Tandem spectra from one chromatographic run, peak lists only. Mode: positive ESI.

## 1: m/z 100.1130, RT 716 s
peak_mz	Height
53.0415	0.04
55.0571	1.00
83.0870	0.73
100.1131	0.57

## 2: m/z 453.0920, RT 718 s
peak_mz	Height
195.0337	0.01
217.0176	0.30
217.1067	0.01
259.0649	1.00
371.1655	0.01
453.0926	0.24

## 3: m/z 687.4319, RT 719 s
peak_mz	Height
89.0617	0.03
133.0863	0.06
177.1119	0.05
199.1288	0.02
217.0190	0.02
221.1400	0.03
239.0003	0.03
342.0175	0.01
343.0186	0.01
356.0656	0.02
431.0844	0.02
432.0753	0.02
432.1060	0.02
433.0295	0.02
493.2768	0.03
609.0437	0.02
627.0614	0.02
627.2766	0.01
670.4274	0.03
678.9186	0.14
679.4329	0.01
687.4315	1.00

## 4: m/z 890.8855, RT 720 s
peak_mz	Height
59.0629	0.03
533.5234	0.02
535.5440	0.04
547.5394	0.01
561.5616	0.09
563.5751	0.03
575.5737	0.02
577.5211	0.02
589.5183	0.02
589.5905	0.15
590.5190	0.03
590.6039	0.02
591.5323	0.18
591.6067	0.54
593.5515	0.01
603.5322	0.10
603.6078	0.02
617.5575	0.02
617.6232	0.20
619.6362	0.08
873.8716	0.01
890.8838	1.00

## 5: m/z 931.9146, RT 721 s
peak_mz	Height
59.0628	0.22
100.1130	0.10
184.0726	0.10
601.5206	0.05
602.5233	0.08
603.5352	0.37
604.5372	0.56
629.5424	0.08
630.5427	0.06
630.5663	0.09
631.5667	0.44
632.5684	0.90
856.7299	0.06
872.7106	0.08
873.7080	1.00
914.8292	0.11

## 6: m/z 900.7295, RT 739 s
peak_mz	Height
263.2367	0.01
265.2528	0.01
339.2884	0.02
599.5040	0.02
600.5046	0.02
601.5176	1.00
602.5209	0.02
603.5332	0.50
865.7636	0.02
883.7705	0.14
897.9147	0.01
900.7174	0.02

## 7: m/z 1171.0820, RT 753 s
peak_mz	Height
531.5183	0.01
533.5276	0.03
535.5441	0.02
549.4879	0.01
559.5443	0.05
561.5594	0.05
575.5019	0.09
577.5174	0.09
587.5734	0.01
589.5641	0.01
591.5737	0.01
601.5193	0.03
603.5344	0.06
605.5502	0.01
617.5894	0.01
869.7912	0.01
871.8105	0.15
873.8252	0.05
897.8237	0.11
899.8442	0.03
1154.0710	0.04
1171.0917	1.00

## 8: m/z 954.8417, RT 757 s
peak_mz	Height
100.1123	0.05
184.0727	0.05
623.3103	0.01
655.5721	0.01
657.5792	0.01
711.6400	0.01
760.5829	0.42
811.6162	0.01
835.6138	0.01
837.6326	0.01
838.6744	0.01
847.5372	0.01
869.7520	0.01
872.7766	0.01
894.6890	0.06
896.6523	0.01
896.7003	0.03
954.8441	1.00

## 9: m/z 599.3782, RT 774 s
peak_mz	Height
59.0621	0.01
89.0603	0.05
133.0864	0.07
177.1128	0.04
195.0377	0.04
199.1250	0.01
217.0167	0.04
221.1406	0.02
259.0641	0.03
265.1657	0.01
405.1825	0.01
405.2592	0.01
411.0462	0.01
495.0106	0.01
539.0159	0.02
539.1688	0.01
539.2156	0.03
539.2297	0.02
564.4978	0.02
582.3578	0.02
590.8660	0.17
599.3796	1.00

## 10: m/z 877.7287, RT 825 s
peak_mz	Height
265.2518	0.01
575.5034	0.03
576.5067	0.06
577.5185	0.52
578.5216	1.00
579.5299	0.03
580.5350	0.03
597.4824	0.01
603.5344	0.27
604.5380	0.60
605.5443	0.02
606.5543	0.02
692.6537	0.04
860.7807	0.04
874.9841	0.02
877.7284	0.07

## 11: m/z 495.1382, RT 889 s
peak_mz	Height
195.0334	0.02
217.0180	0.16
239.0003	0.07
259.0650	1.00
301.0761	0.11
301.1432	0.08
301.1674	0.02
374.9391	0.06
374.9667	0.01
374.9964	0.01
390.9710	0.02
391.0354	0.01
406.4098	0.05
407.4067	0.03
413.2701	0.11
434.9043	0.02
434.9529	0.02
435.0209	0.05
435.0624	0.01
477.4749	0.03
478.4709	0.01
495.1399	0.42

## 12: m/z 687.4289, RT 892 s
peak_mz	Height
89.0604	0.03
133.0866	0.05
177.1123	0.02
195.0334	0.02
199.1232	0.02
217.0178	0.03
239.0005	0.09
358.0658	0.03
393.0336	0.05
397.2381	0.02
431.0834	0.04
432.0821	0.04
433.0304	0.05
493.1180	0.03
493.3489	0.03
609.0558	0.03
627.0593	0.08
627.1627	0.04
627.2631	0.03
670.4992	0.04
678.9196	0.17
687.4351	1.00

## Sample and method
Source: Mus musculus
Method: QTOF positive mode
Strain: BTBR
Material: sciatic nerve
Genotype: ob/+ heterozygote
Time: 36 weeks of age
Treatment: high-fat diet (54% kcal lard)
Dataset: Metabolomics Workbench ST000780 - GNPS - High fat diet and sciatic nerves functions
